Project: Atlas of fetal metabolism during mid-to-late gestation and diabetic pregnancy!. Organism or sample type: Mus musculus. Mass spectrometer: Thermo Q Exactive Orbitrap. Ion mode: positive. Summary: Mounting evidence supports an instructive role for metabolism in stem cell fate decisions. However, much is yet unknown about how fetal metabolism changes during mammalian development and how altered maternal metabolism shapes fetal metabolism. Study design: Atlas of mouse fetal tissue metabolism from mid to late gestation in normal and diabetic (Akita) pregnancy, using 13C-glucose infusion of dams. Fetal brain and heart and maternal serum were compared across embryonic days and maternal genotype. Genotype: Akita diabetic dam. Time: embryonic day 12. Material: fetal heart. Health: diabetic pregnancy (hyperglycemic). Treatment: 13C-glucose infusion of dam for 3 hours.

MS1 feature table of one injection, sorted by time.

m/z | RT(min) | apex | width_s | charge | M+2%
560.829 | 16.20 | 1.9e4 | 10 | - | -
646.762 | 16.20 | 1.9e4 | 18 | - | -
228.007 | 16.20 | 1.5e4 | 34 | - | -
414.846 | 16.20 | 1.5e4 | 21 | - | -
78.964 | 16.20 | 1.4e4 | 24 | - | -
556.768 | 16.20 | 1.4e4 | 38 | - | -
78.975 | 16.20 | 1.4e4 | 28 | - | -
640.750 | 16.20 | 1.3e4 | 38 | - | -
374.828 | 16.20 | 1.3e4 | 35 | - | -
244.884 | 16.26 | 2.0e5 | 21 | - | -
306.884 | 16.26 | 1.6e5 | 24 | - | -
322.832 | 16.26 | 1.4e5 | 28 | - | -
366.822 | 16.26 | 1.3e5 | 28 | - | -
80.954 | 16.26 | 1.1e5 | 28 | - | -
574.805 | 16.26 | 9.3e4 | 21 | - | -
146.165 | 16.26 | 7.7e4 | 553 | - | -
390.866 | 16.26 | 6.9e4 | 21 | - | -
596.787 | 16.26 | 6.3e4 | 21 | - | -
388.804 | 16.26 | 6.3e4 | 42 | - | -
696.743 | 16.26 | 5.7e4 | 31 | 1 | 24
490.823 | 16.26 | 5.0e4 | 24 | - | -
284.876 | 16.26 | 4.9e4 | 24 | - | -
512.805 | 16.26 | 4.5e4 | 24 | - | -
450.804 | 16.26 | 4.2e4 | 42 | - | -
144.881 | 16.26 | 4.2e4 | 18 | - | -
330.863 | 16.26 | 3.6e4 | 21 | - | -
160.923 | 16.26 | 3.5e4 | 28 | - | -
674.760 | 16.26 | 3.3e4 | 24 | - | -
534.786 | 16.26 | 3.0e4 | 38 | - | -
428.797 | 16.26 | 3.0e4 | 42 | - | -
324.830 | 16.26 | 2.9e4 | 21 | - | -
308.882 | 16.26 | 2.7e4 | 21 | - | -
246.882 | 16.26 | 2.7e4 | 21 | - | -
222.902 | 16.26 | 2.7e4 | 21 | - | -
658.787 | 16.26 | 2.5e4 | 18 | - | -
780.725 | 16.26 | 2.5e4 | 35 | - | -
124.944 | 16.26 | 2.5e4 | 24 | - | -
634.742 | 16.26 | 2.4e4 | 38 | - | -
472.787 | 16.26 | 2.2e4 | 41 | - | -
742.769 | 16.26 | 2.1e4 | 21 | - | -
272.033 | 16.26 | 2.0e4 | 45 | - | -
576.803 | 16.26 | 2.0e4 | 31 | - | -
818.682 | 16.26 | 1.8e4 | 34 | - | -
144.903 | 16.26 | 1.8e4 | 14 | - | -
598.785 | 16.26 | 1.5e4 | 21 | - | -
746.718 | 16.26 | 1.5e4 | 35 | - | -
390.802 | 16.26 | 1.3e4 | 41 | - | -
762.692 | 16.26 | 1.2e4 | 28 | - | -
572.742 | 16.26 | 1.0e4 | 38 | - | -
344.840 | 16.31 | 2.0e5 | 24 | - | -
322.858 | 16.31 | 1.6e5 | 21 | - | -
218.866 | 16.31 | 1.1e5 | 21 | - | -
428.822 | 16.31 | 1.0e5 | 28 | - | -
284.838 | 16.31 | 9.1e4 | 24 | - | -
444.796 | 16.31 | 8.9e4 | 21 | - | -
590.779 | 16.31 | 8.5e4 | 31 | - | -
382.796 | 16.31 | 8.3e4 | 21 | - | -
262.856 | 16.31 | 6.6e4 | 21 | - | -
338.806 | 16.31 | 6.4e4 | 21 | - | -
612.761 | 16.31 | 6.4e4 | 42 | - | -
79.990 | 16.31 | 5.7e4 | 28 | - | -
406.840 | 16.31 | 5.5e4 | 21 | - | -
346.838 | 16.31 | 4.7e4 | 21 | - | -
712.717 | 16.31 | 4.4e4 | 28 | 1 | -
506.797 | 16.31 | 4.1e4 | 21 | - | -
528.779 | 16.31 | 3.8e4 | 28 | - | -
324.855 | 16.31 | 3.7e4 | 21 | - | -
796.699 | 16.31 | 3.1e4 | 34 | - | -
164.898 | 16.31 | 3.1e4 | 21 | - | -
592.777 | 16.31 | 2.6e4 | 38 | - | -
734.699 | 16.31 | 2.5e4 | 38 | - | -
368.820 | 16.31 | 2.5e4 | 21 | - | -
812.673 | 16.31 | 2.5e4 | 21 | - | -
430.820 | 16.31 | 2.4e4 | 24 | - | -
444.771 | 16.31 | 2.2e4 | 24 | - | -
550.760 | 16.31 | 2.2e4 | 41 | - | -
384.793 | 16.31 | 2.1e4 | 17 | - | -
896.656 | 16.31 | 2.1e4 | 21 | - | -
488.761 | 16.31 | 2.0e4 | 38 | - | -
880.682 | 16.31 | 2.0e4 | 31 | - | -
750.673 | 16.31 | 2.0e4 | 21 | - | -
662.736 | 16.31 | 1.8e4 | 38 | - | -
340.804 | 16.31 | 1.8e4 | 21 | - | -
510.742 | 16.31 | 1.8e4 | 38 | - | -
176.850 | 16.31 | 1.7e4 | 14 | - | -
94.920 | 16.31 | 1.7e4 | 14 | - | -
774.716 | 16.31 | 1.6e4 | 24 | - | -
232.040 | 16.31 | 1.6e4 | 55 | - | -
614.759 | 16.31 | 1.6e4 | 41 | - | -
508.795 | 16.31 | 1.5e4 | 14 | - | -
78.949 | 16.31 | 1.4e4 | 21 | - | -
798.698 | 16.31 | 1.3e4 | 31 | - | -
408.838 | 16.31 | 1.3e4 | 21 | - | -
98.926 | 16.31 | 1.0e4 | 14 | - | -
980.637 | 16.31 | 8.7e3 | 28 | - | -
279.093 | 16.31 | 7.5e3 | 73 | - | -
96.928 | 16.37 | 2.4e5 | 21 | - | -
298.813 | 16.37 | 2.1e5 | 21 | - | -
276.832 | 16.37 | 1.3e5 | 21 | - | -
360.814 | 16.37 | 1.2e5 | 21 | - | -
232.842 | 16.37 | 7.0e4 | 21 | - | -
338.832 | 16.37 | 6.7e4 | 21 | - | -
606.753 | 16.37 | 6.4e4 | 21 | - | -
300.811 | 16.37 | 6.2e4 | 21 | - | -
140.918 | 16.37 | 6.0e4 | 21 | - | -
628.735 | 16.37 | 5.5e4 | 24 | 1 | 35
238.876 | 16.37 | 5.4e4 | 21 | - | -
460.770 | 16.37 | 4.3e4 | 17 | - | -
422.814 | 16.37 | 4.2e4 | 21 | - | -
288.007 | 16.37 | 3.9e4 | 59 | - | -
243.981 | 16.37 | 3.5e4 | 48 | - | -
278.830 | 16.37 | 3.5e4 | 17 | - | -
362.812 | 16.37 | 3.5e4 | 21 | - | -
466.778 | 16.37 | 3.3e4 | 38 | - | -
644.708 | 16.37 | 3.3e4 | 17 | - | -
314.787 | 16.37 | 3.3e4 | 17 | - | -
376.788 | 16.37 | 3.2e4 | 17 | - | -
160.908 | 16.37 | 3.1e4 | 17 | - | -
180.871 | 16.37 | 3.1e4 | 21 | - | -
404.778 | 16.37 | 3.0e4 | 52 | - | -
728.690 | 16.37 | 3.0e4 | 21 | - | -
622.726 | 16.37 | 2.8e4 | 17 | - | -
398.770 | 16.37 | 2.7e4 | 17 | - | -
198.923 | 16.37 | 2.7e4 | 59 | - | -
544.753 | 16.37 | 2.6e4 | 17 | - | -
522.771 | 16.37 | 2.6e4 | 17 | - | -
608.751 | 16.37 | 2.5e4 | 17 | - | -
446.794 | 16.37 | 2.4e4 | 21 | - | -
690.734 | 16.37 | 2.3e4 | 17 | - | -
160.955 | 16.37 | 2.0e4 | 31 | - | -
650.716 | 16.37 | 2.0e4 | 41 | - | -
340.830 | 16.37 | 1.9e4 | 17 | - | -
438.788 | 16.37 | 1.8e4 | 17 | - | -
420.752 | 16.37 | 1.7e4 | 18 | - | -
912.631 | 16.37 | 1.7e4 | 17 | - | -
354.780 | 16.37 | 1.7e4 | 17 | - | -
730.689 | 16.37 | 1.6e4 | 18 | - | -
234.840 | 16.37 | 1.6e4 | 17 | - | -
462.768 | 16.37 | 1.6e4 | 17 | - | -
666.691 | 16.37 | 1.6e4 | 14 | - | -
646.707 | 16.37 | 1.6e4 | 14 | - | -
566.734 | 16.37 | 1.6e4 | 24 | - | -
482.752 | 16.37 | 1.4e4 | 18 | - | -
240.874 | 16.37 | 1.4e4 | 14 | - | -
424.812 | 16.37 | 1.3e4 | 17 | - | -
421.173 | 16.37 | 1.3e4 | 63 | - | -
530.777 | 16.37 | 1.2e4 | 17 | - | -
654.751 | 16.37 | 1.2e4 | 34 | - | -
814.672 | 16.37 | 1.2e4 | 21 | - | -
850.627 | 16.37 | 1.2e4 | 28 | - | -
460.744 | 16.37 | 1.1e4 | 24 | - | -
127.953 | 16.37 | 9.9e3 | 18 | - | -
468.776 | 16.37 | 8.6e3 | 14 | - | -
652.746 | 16.37 | 7.1e3 | 14 | - | -
277.095 | 16.44 | 2.3e4 | 69 | - | -
143.927 | 16.44 | 1.7e4 | 18 | - | -
678.709 | 16.44 | 1.4e4 | 34 | - | -
94.940 | 16.44 | 1.3e4 | 17 | - | -
670.724 | 16.44 | 1.2e4 | 38 | - | -
183.919 | 16.44 | 1.0e4 | 28 | - | -
620.746 | 16.44 | 1.0e4 | 31 | - | -
723.707 | 16.44 | 9.0e3 | 21 | - | -
694.681 | 16.44 | 7.4e3 | 28 | - | -
112.980 | 16.49 | 8.2e4 | 38 | - | -
89.069 | 16.49 | 3.8e4 | 31 | - | -
160.909 | 16.49 | 2.1e4 | 17 | - | -
130.952 | 16.49 | 1.2e4 | 21 | - | -
152.972 | 16.55 | 3.2e4 | 45 | - | -
740.708 | 16.55 | 7.3e3 | 14 | - | -
340.882 | 16.61 | 1.4e4 | 21 | - | -
380.900 | 16.61 | 8.2e3 | 14 | - | -
578.754 | 16.61 | 7.3e3 | 28 | - | -
192.965 | 16.66 | 1.6e4 | 24 | - | -
396.849 | 16.66 | 1.1e4 | 14 | - | -
664.795 | 16.66 | 1.0e4 | 17 | - | -
602.794 | 16.66 | 1.0e4 | 17 | - | -
502.839 | 16.66 | 9.9e3 | 14 | - | -
258.936 | 16.66 | 8.7e3 | 14 | - | -
226.911 | 16.66 | 8.4e3 | 45 | - | -
440.838 | 16.66 | 8.0e3 | 17 | - | -
224.913 | 16.72 | 5.8e4 | 73 | - | -
184.073 | 16.72 | 7.3e3 | 150 | - | -
164.092 | 16.78 | 5.2e3 | 362 | - | -
212.112 | 16.78 | 5.1e3 | 32 | - | -
828.646 | 16.84 | 7.5e3 | 17 | - | -
426.800 | 16.84 | 5.6e3 | 17 | - | -
185.154 | 16.84 | 4.9e3 | 230 | - | -
744.664 | 16.89 | 1.2e4 | 17 | - | -
646.707 | 16.89 | 1.1e4 | 24 | - | -
766.647 | 16.89 | 8.9e3 | 14 | - | -
546.750 | 16.89 | 8.8e3 | 17 | - | -
582.708 | 16.89 | 7.6e3 | 14 | - | -
360.829 | 16.89 | 7.1e3 | 28 | - | -
508.795 | 16.89 | 5.5e3 | 21 | - | -
746.664 | 16.89 | 5.4e3 | 14 | - | -
276.832 | 16.95 | 6.3e4 | 25 | - | -
232.842 | 16.95 | 3.6e4 | 21 | - | -
376.788 | 16.95 | 3.2e4 | 21 | - | -
338.832 | 16.95 | 3.2e4 | 28 | - | -
622.727 | 16.95 | 2.5e4 | 24 | - | -
